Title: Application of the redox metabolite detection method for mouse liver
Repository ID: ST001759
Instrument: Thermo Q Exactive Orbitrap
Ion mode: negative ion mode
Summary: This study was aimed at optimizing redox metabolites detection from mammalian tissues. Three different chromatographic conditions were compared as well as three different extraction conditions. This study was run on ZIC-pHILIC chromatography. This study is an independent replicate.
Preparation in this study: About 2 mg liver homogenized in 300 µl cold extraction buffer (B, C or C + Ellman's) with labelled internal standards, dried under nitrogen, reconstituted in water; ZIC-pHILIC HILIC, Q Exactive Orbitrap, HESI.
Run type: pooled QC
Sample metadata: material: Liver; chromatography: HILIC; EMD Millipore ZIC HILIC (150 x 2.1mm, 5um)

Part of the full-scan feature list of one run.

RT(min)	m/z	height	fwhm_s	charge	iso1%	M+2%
8.79	293.051	2.1e4	12	-	-	-
8.79	250.153	2.1e4	5	-	-	-
8.79	408.973	2.0e4	5	-	-	-
8.79	729.100	1.9e4	8	-	-	-
8.79	130.095	1.8e4	8	-	-	-
8.79	365.052	1.7e4	6	-	-	-
8.79	332.057	1.7e4	12	-	-	-
8.79	298.156	1.6e4	12	-	-	-
8.81	125.024	5.2e4	39	-	-	-
8.81	220.147	4.6e4	9	-	-	-
8.81	128.997	4.3e4	175	-	-	-
8.81	90.028	4.1e4	33	-	-	-
8.81	255.019	2.6e4	28	-	-	-
8.81	139.076	2.5e4	8	-	-	-
8.81	141.019	2.5e4	8	-	-	-
8.81	257.240	2.1e4	5	-	-	-
8.81	239.129	2.0e4	8	-	-	-
8.81	229.144	1.9e4	8	-	-	-
8.81	299.044	1.6e4	6	-	-	-
8.81	167.108	1.6e4	9	-	-	-
8.84	149.046	4.3e4	24	-	-	-
8.84	229.988	3.5e4	15	-	-	-
8.84	383.047	3.2e4	18	-	-	-
8.84	196.011	3.2e4	38	-	-	-
8.84	205.052	3.0e4	26	-	-	-
8.84	397.045	2.3e4	3	-	-	-
8.84	304.070	2.1e4	5	-	-	-
8.84	88.988	2.0e4	11	-	-	-
8.84	393.065	1.7e4	9	-	-	-
8.84	550.060	1.7e4	8	-	-	-
8.84	270.003	1.7e4	6	-	-	-
8.84	297.244	1.6e4	6	-	-	-
8.86	529.086	6.7e4	6	-	-	-
8.86	127.004	5.1e4	8	-	-	-
8.86	166.023	4.5e4	220	-	-	-
8.86	356.976	4.2e4	9	-	-	-
8.86	528.078	2.0e4	11	-	-	-
8.86	276.992	1.6e4	8	-	-	-
8.88	551.068	3.9e4	7	-	-	-
8.89	273.092	4.8e4	26	-	-	-
8.89	194.991	4.7e4	8	-	-	-
8.89	130.051	4.5e4	11	-	-	-
8.89	153.092	3.8e4	42	-	-	-
8.89	125.900	3.0e4	18	-	-	-
8.89	116.072	2.6e4	12	-	-	-
8.89	119.050	2.2e4	15	-	-	-
8.89	269.028	2.1e4	11	-	-	-
8.89	570.047	2.0e4	9	-	-	-
8.89	263.957	1.9e4	8	-	-	-
8.89	309.280	1.9e4	6	-	-	-
8.89	367.359	1.7e4	6	-	-	-
8.89	313.061	1.6e4	20	-	-	-
8.91	395.021	6.9e4	7	-	-	-
8.91	130.023	6.5e4	31	-	-	-
8.91	372.087	3.8e4	9	-	-	-
8.91	506.096	3.3e4	13	-	-	-
8.91	151.077	3.1e4	12	-	-	-
8.91	319.048	2.6e4	6	-	-	-
8.91	113.097	2.2e4	8	-	-	-
8.91	227.129	1.9e4	4	-	-	-
8.91	374.054	1.8e4	9	-	-	-
8.91	257.015	1.8e4	6	-	-	-
8.91	259.984	1.8e4	6	-	-	-
8.91	464.991	1.7e4	12	-	-	-
8.91	395.009	1.6e4	4	-	-	-
8.91	270.252	1.6e4	4	-	-	-
8.94	365.079	4.2e4	4	-	-	-
8.94	389.014	3.9e4	12	-	-	-
8.94	364.991	3.1e4	15	-	-	-
8.94	502.219	3.1e4	6	-	-	-
8.94	371.023	3.0e4	9	-	-	-
8.94	500.051	2.7e4	9	-	-	-
8.94	242.080	2.2e4	4	-	-	-
8.94	247.170	2.0e4	4	-	-	-
8.94	389.003	2.0e4	10	-	-	-
8.94	381.025	1.8e4	3	-	-	-
8.94	304.008	1.8e4	3	-	-	-
8.94	392.053	1.7e4	3	-	-	-
8.96	175.037	1.3e5	9	-	-	-
8.96	96.977	1.1e5	22	-	-	-
8.96	175.009	1.0e5	10	-	-	-
8.96	127.004	8.5e4	6	-	-	-
8.96	169.124	6.5e4	13	-	-	-
8.96	571.054	6.0e4	9	-	-	-
8.96	223.134	3.7e4	6	-	-	-
8.96	130.062	3.6e4	13	-	-	-
8.96	396.972	2.6e4	4	-	-	-
8.96	442.184	2.1e4	7	-	-	-
8.96	490.874	2.0e4	4	-	-	-
8.96	530.073	2.0e4	9	-	-	-
8.99	73.029	1.4e5	191	-	-	-
8.99	95.014	7.3e4	42	-	-	-
8.99	102.020	6.4e4	22	-	-	-
8.99	368.038	6.3e4	16	-	-	-
8.99	234.992	6.3e4	10	-	-	-
8.99	197.022	5.4e4	7	-	-	-
8.99	432.128	4.8e4	10	-	-	-
8.99	117.008	4.5e4	16	-	-	-
8.99	262.153	2.7e4	4	-	-	-
9.01	519.028	2.8e4	9	-	-	-
